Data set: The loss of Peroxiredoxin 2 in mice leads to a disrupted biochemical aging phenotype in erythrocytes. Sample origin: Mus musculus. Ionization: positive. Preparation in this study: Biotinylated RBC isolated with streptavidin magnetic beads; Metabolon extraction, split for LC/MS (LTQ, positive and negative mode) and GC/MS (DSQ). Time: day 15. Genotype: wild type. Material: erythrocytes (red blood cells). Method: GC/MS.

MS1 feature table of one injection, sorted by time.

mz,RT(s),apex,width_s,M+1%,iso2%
267.3,844,7.3e4,3,-,-
71.8,844,6.8e4,2,-,-
295.2,844,6.2e4,3,-,-
205.7,845,9.2e4,3,-,-
355.0,845,1.1e5,2,-,-
221.4,845,7.4e4,2,-,-
206.4,845,2.1e5,2,-,-
132.7,845,1.2e5,4,-,-
204.5,845,7.6e4,2,-,-
135.0,846,7.2e4,2,-,-
72.4,846,1.6e5,3,-,-
134.6,846,6.3e4,3,-,-
95.2,847,9.5e4,2,-,-
355.4,847,8.4e4,1,-,-
191.8,847,6.2e4,2,-,-
177.1,847,6.1e4,1,-,-
146.1,847,7.4e4,3,-,-
280.6,848,1.4e5,1,-,-
265.1,848,7.2e4,3,-,-
267.1,848,9.1e4,8,-,-
220.5,848,7.1e4,1,-,-
129.0,848,6.2e4,7,-,-
96.9,848,6.3e4,3,-,-
429.0,849,8.0e4,5,-,-
340.5,849,6.5e4,1,-,-
326.0,850,7.1e4,1,-,-
119.2,850,6.4e4,4,-,-
55.1,850,8.8e4,4,-,-
280.2,850,1.0e5,2,-,-
57.2,850,6.1e4,1,-,-
220.7,851,8.3e4,2,-,-
190.2,851,6.2e4,3,-,-
221.2,851,1.3e5,1,-,-
313.4,851,6.2e4,1,-,-
117.5,851,6.7e4,1,-,-
194.1,852,6.7e4,1,-,-
119.1,852,7.3e4,2,-,-
204.1,852,6.3e4,1,-,-
204.7,852,8.7e4,4,-,-
340.6,853,1.3e5,1,-,-
